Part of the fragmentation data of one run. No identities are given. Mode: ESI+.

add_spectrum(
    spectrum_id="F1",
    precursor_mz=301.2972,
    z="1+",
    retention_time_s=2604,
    mzs=np.array([244.898]),
    intensities=np.array([100])
)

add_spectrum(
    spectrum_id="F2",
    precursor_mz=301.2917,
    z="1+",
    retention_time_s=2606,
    mzs=np.array([247.242,245.085]),
    intensities=np.array([100,53])
)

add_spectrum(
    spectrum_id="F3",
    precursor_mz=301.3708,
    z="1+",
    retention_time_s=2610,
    mzs=np.array([245.057]),
    intensities=np.array([100])
)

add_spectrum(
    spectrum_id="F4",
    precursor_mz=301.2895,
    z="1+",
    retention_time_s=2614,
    mzs=np.array([244.961]),
    intensities=np.array([100])
)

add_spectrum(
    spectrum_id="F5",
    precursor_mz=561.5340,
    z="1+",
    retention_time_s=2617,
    mzs=np.array([393.205,543.359,517.359,518.349,523.307,532.811,394.227,418.742,349.273,551.711,469.211,295.273,484.336,273.086,342.898,250.117,504.836,499.368,261.055,517.055,323.211,387.148,552.815,363.118,271.035,429.334,482.087,301.179,497.367,391.180,543.595,305.336,280.032,376.116,338.148,501.211]),
    intensities=np.array([100,67,58,54,30,30,26,26,26,24,22,22,19,19,19,18,16,16,16,15,15,15,14,14,14,14,13,10,8,8,7,7,7,7,7,7])
)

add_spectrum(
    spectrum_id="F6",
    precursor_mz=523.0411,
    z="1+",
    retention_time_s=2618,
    mzs=np.array([270.310,298.316,299.316,271.297,296.324]),
    intensities=np.array([100,90,19,12,5])
)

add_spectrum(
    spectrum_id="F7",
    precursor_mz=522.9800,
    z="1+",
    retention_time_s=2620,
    mzs=np.array([298.318,270.312,271.310,299.320]),
    intensities=np.array([100,88,17,17])
)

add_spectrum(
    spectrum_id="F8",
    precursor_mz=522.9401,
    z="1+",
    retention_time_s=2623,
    mzs=np.array([298.329,270.291,299.343,271.303,296.292]),
    intensities=np.array([100,71,20,10,5])
)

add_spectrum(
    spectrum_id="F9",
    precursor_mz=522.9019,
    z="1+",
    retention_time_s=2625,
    mzs=np.array([298.351,270.307,271.289,299.326,268.293]),
    intensities=np.array([100,90,16,14,5])
)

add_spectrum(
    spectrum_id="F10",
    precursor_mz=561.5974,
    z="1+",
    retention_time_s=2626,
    mzs=np.array([517.322,393.188,461.774,429.315,544.338,469.336,232.055,287.148,487.343,542.608,439.742,461.055,365.086,494.054,515.272]),
    intensities=np.array([100,70,38,22,19,17,16,14,12,12,11,11,10,9,5])
)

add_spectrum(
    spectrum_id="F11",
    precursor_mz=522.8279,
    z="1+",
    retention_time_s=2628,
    mzs=np.array([270.302,298.326,299.315,271.314]),
    intensities=np.array([100,99,13,12])
)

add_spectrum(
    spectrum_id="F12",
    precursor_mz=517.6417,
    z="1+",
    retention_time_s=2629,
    mzs=np.array([349.181,473.304,210.117,429.375,254.023,350.332,361.023,331.242,417.023,309.148,417.867,435.149,347.148,456.398,500.272,323.930,287.084,430.241,377.209,447.115]),
    intensities=np.array([100,52,49,28,27,21,21,20,15,13,13,11,10,9,7,5,5,4,4,4])
)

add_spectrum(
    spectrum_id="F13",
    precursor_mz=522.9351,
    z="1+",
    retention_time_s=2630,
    mzs=np.array([298.327,270.329,299.344,271.277,296.250]),
    intensities=np.array([100,82,17,13,4])
)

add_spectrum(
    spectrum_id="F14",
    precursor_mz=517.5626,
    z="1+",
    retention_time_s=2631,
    mzs=np.array([349.130,473.367,210.055,287.117,429.388,353.242,427.492,375.179,417.176]),
    intensities=np.array([100,68,56,22,18,9,8,7,5])
)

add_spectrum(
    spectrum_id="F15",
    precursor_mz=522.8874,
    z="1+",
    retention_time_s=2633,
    mzs=np.array([298.301,270.308,299.372,271.270,296.364]),
    intensities=np.array([100,74,16,13,5])
)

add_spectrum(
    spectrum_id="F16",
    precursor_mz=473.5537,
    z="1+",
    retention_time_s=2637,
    mzs=np.array([373.180,373.700,305.186,429.269,464.789,464.303,415.211,232.049,355.117,323.211,203.117,257.742,329.148,455.448,462.930,374.123,437.180,454.555,465.305,323.680,431.304,210.148,347.085,341.180,272.180,319.117,452.401]),
    intensities=np.array([100,58,41,39,36,36,24,21,19,18,16,15,13,13,13,12,11,10,10,8,6,6,6,5,5,4,4])
)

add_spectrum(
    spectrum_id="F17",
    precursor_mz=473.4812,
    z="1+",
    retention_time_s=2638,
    mzs=np.array([373.160,232.073,464.376,305.060,464.830,279.180,323.711,374.180,233.054,385.148,430.398,456.399,300.304,305.261,429.294,306.148,287.100]),
    intensities=np.array([100,89,69,54,45,33,31,29,19,16,16,16,13,12,10,10,7])
)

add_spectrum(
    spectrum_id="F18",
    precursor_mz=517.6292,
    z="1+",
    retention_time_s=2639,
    mzs=np.array([349.154,499.354,417.202,418.197,261.168,345.242,209.148,243.836,470.179,375.233,501.148,500.191,380.180,455.431,461.242,349.312,335.273,411.368,395.711,359.055,232.023,380.805,473.398,305.023,514.149,383.305,243.116,385.305,475.214,417.711,429.054,305.251,315.259,444.429,321.273,429.284]),
    intensities=np.array([100,75,49,37,33,32,32,32,31,30,26,25,23,22,20,18,18,18,17,17,17,16,16,13,12,12,12,11,11,11,10,10,10,9,8,7])
)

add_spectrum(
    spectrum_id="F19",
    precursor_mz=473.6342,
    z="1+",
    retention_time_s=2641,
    mzs=np.array([279.099,465.288,373.201,305.181,429.240,373.711,455.305,276.086,357.023,374.151,319.929,429.384,412.179,232.117,457.368,464.742,261.085,405.024,454.368]),
    intensities=np.array([100,92,71,70,60,50,37,36,33,25,20,16,15,14,14,13,11,9,9])
)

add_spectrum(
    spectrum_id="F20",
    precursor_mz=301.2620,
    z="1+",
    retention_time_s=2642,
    mzs=np.array([244.964]),
    intensities=np.array([100])
)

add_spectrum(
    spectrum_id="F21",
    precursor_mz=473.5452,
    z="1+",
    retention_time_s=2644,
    mzs=np.array([464.297,464.867,373.169,455.277,305.133,306.117,301.210,271.242,258.117,345.680,429.238,430.242,331.082]),
    intensities=np.array([100,78,68,68,44,41,24,20,15,15,12,10,4])
)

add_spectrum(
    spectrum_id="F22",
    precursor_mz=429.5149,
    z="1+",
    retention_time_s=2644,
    mzs=np.array([425.200,329.148,261.110,420.119,385.178,255.992,418.398,365.171,371.056,386.211,367.141,366.168,426.065,426.255,424.244,387.336,393.137,420.333,370.149,423.117,301.272]),
    intensities=np.array([100,68,53,42,37,34,34,30,28,24,23,17,17,15,14,12,10,9,9,7,5])
)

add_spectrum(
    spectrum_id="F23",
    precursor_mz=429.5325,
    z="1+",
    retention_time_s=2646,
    mzs=np.array([329.149,261.072,385.270,367.241,311.271]),
    intensities=np.array([100,47,39,20,5])
)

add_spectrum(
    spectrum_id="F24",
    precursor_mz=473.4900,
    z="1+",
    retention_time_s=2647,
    mzs=np.array([373.163,374.165,464.318,455.254,276.117,373.705,456.285,471.336,462.898,287.055,210.054,305.067,380.367,464.805,217.149,411.149,233.117,365.335,455.418,405.055,259.086]),
    intensities=np.array([100,61,52,36,27,17,16,16,14,12,11,7,7,7,7,6,6,6,5,5,4])
)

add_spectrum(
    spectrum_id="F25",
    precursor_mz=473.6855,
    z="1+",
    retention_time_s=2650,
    mzs=np.array([373.159,464.838,305.170,464.337,429.306,373.693,229.086,465.305,210.086,399.274,430.337,463.837,221.091,374.304,217.085,455.336,279.773,365.180,456.211,316.054,261.085,315.211,441.273,367.304]),
    intensities=np.array([100,86,75,61,30,23,21,20,19,16,16,15,14,13,13,11,10,10,9,9,8,7,6,5])
)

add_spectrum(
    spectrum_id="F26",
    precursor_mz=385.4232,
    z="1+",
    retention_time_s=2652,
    mzs=np.array([328.179]),
    intensities=np.array([100])
)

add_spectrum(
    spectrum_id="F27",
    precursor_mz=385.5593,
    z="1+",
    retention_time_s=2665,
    mzs=np.array([217.023,339.492]),
    intensities=np.array([100,53])
)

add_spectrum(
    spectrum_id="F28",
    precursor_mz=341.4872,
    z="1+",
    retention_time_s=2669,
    mzs=np.array([223.987]),
    intensities=np.array([100])
)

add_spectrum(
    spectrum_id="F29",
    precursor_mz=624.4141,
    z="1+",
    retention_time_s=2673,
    mzs=np.array([274.022,259.014,606.256,588.240,484.183,366.148,482.146,231.015,424.113,275.031,333.153,276.054,257.031,376.100,349.159,330.150]),
    intensities=np.array([100,66,40,25,16,8,8,7,7,6,6,6,5,5,5,4])
)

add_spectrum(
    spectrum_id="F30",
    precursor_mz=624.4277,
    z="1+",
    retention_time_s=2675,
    mzs=np.array([274.011,258.998,606.273,588.248,484.164,231.020,259.979,333.234,275.033,589.201,257.049,258.112,331.176,607.304,276.083,395.069,466.166,246.030,272.013,366.197,316.063,482.157,494.207,216.939,424.137]),
    intensities=np.array([100,90,53,47,21,12,9,8,8,8,7,6,6,6,6,5,5,5,5,4,4,4,4,4,4])
)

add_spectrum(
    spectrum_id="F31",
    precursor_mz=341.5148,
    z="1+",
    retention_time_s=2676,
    mzs=np.array([324.242,299.236]),
    intensities=np.array([100,16])
)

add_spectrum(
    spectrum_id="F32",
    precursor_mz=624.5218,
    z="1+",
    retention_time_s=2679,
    mzs=np.array([274.011,259.032,606.253,588.244,484.194,333.166,607.248,231.041,394.137,589.258,275.061,260.009,246.073]),
    intensities=np.array([100,84,38,32,12,9,8,7,7,6,6,4,4])
)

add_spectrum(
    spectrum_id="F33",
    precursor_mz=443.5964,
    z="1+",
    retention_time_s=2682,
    mzs=np.array([344.117,229.080,261.062,435.181,416.135,382.180,311.117,385.055,374.960,242.991,402.086,357.117,255.114]),
    intensities=np.array([100,87,76,70,43,35,29,27,23,20,16,9,7])
)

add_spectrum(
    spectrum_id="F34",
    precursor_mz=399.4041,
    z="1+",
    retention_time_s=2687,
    mzs=np.array([299.155,244.086,380.273,341.149,311.279,307.242,251.054,381.241]),
    intensities=np.array([100,44,29,27,25,22,19,14])
)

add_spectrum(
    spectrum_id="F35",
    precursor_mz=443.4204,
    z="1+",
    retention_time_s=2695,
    mzs=np.array([261.067,351.180,424.274,337.148,425.257,296.148,369.336,382.429,293.085,356.367,397.273,217.179,301.055,385.173,398.305,271.241,276.180,386.085,336.117,229.090]),
    intensities=np.array([100,56,37,36,28,28,25,18,16,14,14,12,10,9,9,9,9,8,7,6])
)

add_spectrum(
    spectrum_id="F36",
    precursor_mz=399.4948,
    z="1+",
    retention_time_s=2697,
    mzs=np.array([299.132,353.180,245.148,267.242,311.302,381.177]),
    intensities=np.array([100,65,29,24,12,7])
)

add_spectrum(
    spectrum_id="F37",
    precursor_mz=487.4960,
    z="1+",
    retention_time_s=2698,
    mzs=np.array([333.097,305.156,443.336,315.121,479.336,477.274,413.086,464.742,453.337,451.242,441.332,479.837,485.329,430.304,367.208,300.961,427.210,237.117,449.273,291.085,400.930,282.960,469.336,470.242,369.304,274.959,381.272,273.148,360.085,210.055,418.180,277.930,418.854,429.304,365.304,287.054]),
    intensities=np.array([100,94,92,65,41,39,37,34,33,30,29,25,21,19,16,15,15,14,13,13,13,12,11,11,11,10,10,10,10,9,9,8,8,7,6,6])
)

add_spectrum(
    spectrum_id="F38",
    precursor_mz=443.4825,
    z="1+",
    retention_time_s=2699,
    mzs=np.array([434.712,261.127,260.023,255.179,406.305,357.930,405.336,279.147,383.147,437.302]),
    intensities=np.array([100,82,64,62,57,37,26,25,22,7])
)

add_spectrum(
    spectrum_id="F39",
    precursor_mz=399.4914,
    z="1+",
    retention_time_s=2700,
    mzs=np.array([296.098,268.024,299.128,314.134,297.077,369.068,298.086,240.119,311.268,356.336,380.421,269.052,265.992,225.086,217.054,241.049,285.114,395.961,233.117,267.158,296.228,314.231,369.371,266.950,316.022,371.179,252.053,315.132]),
    intensities=np.array([100,75,66,54,51,39,37,31,28,27,27,27,22,17,16,14,12,9,8,8,8,8,7,7,7,6,5,5])
)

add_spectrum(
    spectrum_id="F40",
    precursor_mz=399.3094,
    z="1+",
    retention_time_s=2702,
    mzs=np.array([314.097,268.035,296.144,240.026,369.175,269.110,233.091,250.030,311.247,369.867,315.081,267.050,370.200,297.170,341.367,298.086,380.211,299.054,241.055,299.282,284.961,217.063,226.148,382.336,372.398,279.117,314.353,270.085]),
    intensities=np.array([100,97,75,55,38,30,24,23,18,16,15,12,12,11,8,8,8,8,7,7,6,6,6,5,5,5,4,4])
)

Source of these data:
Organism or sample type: Salinispora
Instrument: amaZon X
Preparation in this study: Crude extracts of Salinispora cultures analysed by LC-MS/MS in positive mode on an amaZon X ion-trap instrument.
Sample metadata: material: crude extract of culture; method: positive mode, amaZon X ion trap
Data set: Salinispora species from Brazil
